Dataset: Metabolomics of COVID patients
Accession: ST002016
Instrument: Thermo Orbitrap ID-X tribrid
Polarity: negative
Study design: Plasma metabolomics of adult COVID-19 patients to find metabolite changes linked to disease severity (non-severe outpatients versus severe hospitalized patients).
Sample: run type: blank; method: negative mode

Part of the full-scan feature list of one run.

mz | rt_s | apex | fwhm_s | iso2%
335.0258 | 769 | 1.9e4 | 10 | -
317.1169 | 769 | 1.5e4 | 3 | -
550.8528 | 769 | 3.4e4 | 142 | -
243.1546 | 769 | 2.2e4 | 52 | -
301.0043 | 769 | 1.9e4 | 5 | -
528.8586 | 769 | 1.9e4 | 87 | -
519.2286 | 769 | 1.8e4 | 9 | -
518.8205 | 769 | 1.8e4 | 8 | -
353.9193 | 769 | 1.4e4 | 4 | -
392.9891 | 770 | 1.7e4 | 3 | -
317.1534 | 770 | 1.7e4 | 7 | -
133.9206 | 770 | 1.6e4 | 3 | -
340.9767 | 770 | 1.4e4 | 5 | -
315.1377 | 770 | 1.4e4 | 3 | -
269.2062 | 770 | 1.4e4 | 8 | -
174.9561 | 770 | 3.4e4 | 6 | -
318.9940 | 770 | 2.2e4 | 4 | -
97.0638 | 770 | 1.7e4 | 11 | -
284.9253 | 770 | 1.6e4 | 25 | -
425.9035 | 770 | 1.6e4 | 9 | -
99.9251 | 770 | 6.0e4 | 5 | -
492.8880 | 770 | 5.7e4 | 142 | -
112.9849 | 770 | 5.2e4 | 3 | -
116.9280 | 770 | 2.9e4 | 4 | -
481.0188 | 770 | 1.8e4 | 23 | -
286.9894 | 770 | 1.8e4 | 3 | -
385.0215 | 770 | 1.5e4 | 3 | -
266.9129 | 770 | 1.5e4 | 5 | -
99.9261 | 770 | 1.5e4 | 2 | -
501.0247 | 771 | 2.8e4 | 134 | -
306.9943 | 771 | 2.0e4 | 10 | -
376.9770 | 771 | 1.6e4 | 3 | -
232.9094 | 771 | 1.5e4 | 7 | -
443.0047 | 771 | 1.4e4 | 9 | -
583.0264 | 771 | 1.4e4 | 8 | -
330.8916 | 771 | 1.4e4 | 3 | -
304.9028 | 771 | 2.9e4 | 58 | -
157.0083 | 771 | 1.9e4 | 8 | -
101.9279 | 771 | 1.9e4 | 49 | -
358.9134 | 771 | 1.7e4 | 24 | -
159.0039 | 771 | 1.7e4 | 6 | -
337.1979 | 771 | 1.4e4 | 6 | -
110.9734 | 771 | 1.4e4 | 4 | -
325.8989 | 772 | 1.7e4 | 13 | -
307.1878 | 772 | 1.7e4 | 4 | -
142.9894 | 772 | 1.5e4 | 10 | -
187.0933 | 772 | 7.2e4 | 16 | -
137.0213 | 772 | 1.8e4 | 7 | -
188.9288 | 772 | 1.6e4 | 5 | -
294.1758 | 772 | 1.5e4 | 3 | -
277.1383 | 772 | 1.6e4 | 18 | -
500.9878 | 772 | 1.5e4 | 5 | -
214.0138 | 772 | 1.5e4 | 4 | -
450.8344 | 772 | 1.4e4 | 3 | -
103.0378 | 773 | 2.3e4 | 38 | -
212.9923 | 773 | 1.5e4 | 3 | -
468.9996 | 773 | 1.4e4 | 6 | -
479.0030 | 773 | 1.3e4 | 4 | -
256.9989 | 773 | 2.0e4 | 22 | -
393.1629 | 774 | 1.8e4 | 24 | -
330.9946 | 774 | 1.7e4 | 3 | -
392.8866 | 774 | 1.6e4 | 10 | -
395.0054 | 774 | 1.6e4 | 10 | -
295.9475 | 774 | 1.5e4 | 3 | -
296.9442 | 774 | 2.0e4 | 54 | -
430.8521 | 774 | 2.0e4 | 6 | -
505.2500 | 774 | 1.9e4 | 5 | -
220.9989 | 774 | 1.8e4 | 15 | -
403.1884 | 774 | 1.7e4 | 17 | -
117.0168 | 774 | 1.5e4 | 19 | -
197.9873 | 774 | 1.5e4 | 6 | -
146.9201 | 775 | 2.4e5 | 3 | -
408.8636 | 775 | 2.5e4 | 71 | -
484.9936 | 775 | 2.2e4 | 12 | -
174.9477 | 775 | 1.9e4 | 11 | -
274.9503 | 775 | 1.8e4 | 10 | -
317.1170 | 775 | 1.8e4 | 14 | -
518.8206 | 775 | 1.8e4 | 11 | -
212.9931 | 775 | 1.7e4 | 8 | -
101.9392 | 775 | 7.1e4 | 134 | -
313.2313 | 775 | 1.9e4 | 14 | -
97.0638 | 775 | 1.7e4 | 15 | -
217.1032 | 775 | 1.6e4 | 16 | -
232.9094 | 775 | 1.5e4 | 3 | -
315.1378 | 775 | 1.4e4 | 5 | -
112.9851 | 775 | 4.0e4 | 9 | -
385.0215 | 775 | 2.0e4 | 2 | -
262.9118 | 775 | 1.8e4 | 17 | -
198.9778 | 775 | 1.8e4 | 15 | -
237.0301 | 775 | 1.8e4 | 9 | -
426.8993 | 775 | 1.7e4 | 22 | -
330.8916 | 775 | 1.6e4 | 3 | -
254.9838 | 775 | 1.4e4 | 6 | -
250.9816 | 775 | 1.4e4 | 3 | -
345.0082 | 775 | 1.4e4 | 5 | -
270.9750 | 776 | 2.1e4 | 104 | -
130.9379 | 776 | 2.0e4 | 7 | -
150.9311 | 776 | 1.6e4 | 2 | -
510.1940 | 776 | 1.5e4 | 3 | -
170.9837 | 776 | 3.4e4 | 134 | -
340.1955 | 776 | 3.4e4 | 158 | -
318.9946 | 776 | 2.3e4 | 15 | -
438.9916 | 776 | 1.6e4 | 18 | -
490.9841 | 776 | 1.6e4 | 4 | -
306.9916 | 776 | 1.6e4 | 4 | -
188.9289 | 776 | 1.5e4 | 6 | -
356.9159 | 777 | 1.1e5 | 161 | -
229.1393 | 777 | 1.5e4 | 11 | -
452.9879 | 777 | 1.4e4 | 8 | -
465.0441 | 777 | 1.3e4 | 10 | -
174.9563 | 777 | 2.8e4 | 5 | -
335.1822 | 777 | 2.1e4 | 52 | -
271.1126 | 777 | 2.0e4 | 70 | -
393.0076 | 777 | 1.6e4 | 10 | -
271.2218 | 777 | 1.5e4 | 6 | -
533.0305 | 778 | 1.8e4 | 17 | -
244.9988 | 778 | 1.8e4 | 18 | -
140.9926 | 778 | 1.7e4 | 20 | -
467.0229 | 778 | 1.6e4 | 11 | -
341.1715 | 778 | 1.5e4 | 4 | -
159.0039 | 778 | 1.4e4 | 3 | -
262.9888 | 778 | 2.3e4 | 7 | -
329.1531 | 778 | 2.2e4 | 47 | -
231.0821 | 778 | 1.8e4 | 13 | -
335.0259 | 778 | 1.7e4 | 10 | -
436.9938 | 778 | 1.5e4 | 8 | -
369.0272 | 778 | 3.8e4 | 140 | -
339.0003 | 778 | 2.0e4 | 11 | -
223.0233 | 778 | 1.5e4 | 4 | -
201.0723 | 778 | 1.5e4 | 16 | -
362.9987 | 778 | 1.5e4 | 8 | -
290.9806 | 778 | 1.4e4 | 5 | -
143.0681 | 778 | 1.4e4 | 4 | -
146.9201 | 779 | 2.6e5 | 3 | -
460.8468 | 779 | 2.0e4 | 47 | -
224.9934 | 779 | 1.8e4 | 17 | -
229.9320 | 779 | 1.7e4 | 16 | -
447.8994 | 779 | 1.6e4 | 14 | -
104.9848 | 779 | 1.6e4 | 2 | -
222.8941 | 779 | 1.5e4 | 3 | -
462.9917 | 779 | 1.5e4 | 5 | -
198.9943 | 779 | 2.3e4 | 110 | -
330.8916 | 779 | 1.7e4 | 11 | -
257.0973 | 779 | 1.6e4 | 4 | -
374.9984 | 779 | 1.6e4 | 8 | -
475.0102 | 779 | 1.3e4 | 5 | -
273.1282 | 780 | 2.7e4 | 150 | -
398.9977 | 780 | 2.0e4 | 58 | -
376.9768 | 780 | 1.7e4 | 12 | -
386.9809 | 780 | 1.6e4 | 8 | -
157.0084 | 780 | 1.6e4 | 3 | -
357.0082 | 780 | 1.4e4 | 3 | -
285.0100 | 780 | 2.4e4 | 24 | -
313.0040 | 780 | 1.5e4 | 9 | -
427.2246 | 781 | 1.3e5 | 128 | -
301.0045 | 781 | 1.9e4 | 37 | -
410.9980 | 781 | 1.8e4 | 11 | -
251.0055 | 781 | 1.8e4 | 12 | -
499.0091 | 781 | 1.6e4 | 16 | -
176.9050 | 781 | 1.6e4 | 3 | -
269.2061 | 781 | 1.5e4 | 5 | -
385.0214 | 781 | 1.7e4 | 10 | -
212.9929 | 781 | 1.6e4 | 2 | -
223.0233 | 781 | 1.4e4 | 5 | -
421.0016 | 782 | 2.3e4 | 78 | -
100.9330 | 783 | 1.0e5 | 2 | -
245.0975 | 783 | 2.8e4 | 164 | -
365.0158 | 783 | 2.6e4 | 136 | -
401.0134 | 783 | 1.8e4 | 8 | -
452.8345 | 783 | 1.6e4 | 7 | -
436.9938 | 783 | 1.5e4 | 13 | -
330.9946 | 783 | 1.9e4 | 13 | -
212.9920 | 783 | 1.5e4 | 6 | -
430.9862 | 783 | 1.5e4 | 3 | -
315.1376 | 783 | 1.5e4 | 4 | -
298.1494 | 783 | 1.4e4 | 4 | -
130.9378 | 784 | 1.8e4 | 2 | -
184.9117 | 784 | 1.6e4 | 4 | -
289.0014 | 784 | 1.5e4 | 8 | -
398.8776 | 784 | 1.5e4 | 16 | -
426.9916 | 784 | 1.4e4 | 5 | -
146.9201 | 784 | 2.3e5 | 6 | -
229.1029 | 784 | 1.6e4 | 3 | -
103.0378 | 784 | 1.5e4 | 11 | -
202.9891 | 785 | 2.7e4 | 148 | -
207.0002 | 785 | 1.8e4 | 8 | -
242.9998 | 785 | 1.7e4 | 14 | -
232.9094 | 785 | 1.5e4 | 7 | -
140.9926 | 785 | 1.5e4 | 7 | -
306.9952 | 785 | 1.4e4 | 6 | -
182.9841 | 785 | 2.0e4 | 11 | -
211.0140 | 785 | 1.5e4 | 3 | -
150.9129 | 785 | 1.4e4 | 8 | -
262.9885 | 786 | 1.8e4 | 2 | -
219.9465 | 786 | 1.6e4 | 3 | -
296.9442 | 786 | 1.5e4 | 6 | -
456.9999 | 786 | 1.4e4 | 7 | -
470.9973 | 786 | 1.4e4 | 14 | -
529.0187 | 786 | 1.4e4 | 8 | -
146.9200 | 786 | 2.4e5 | 2 | -
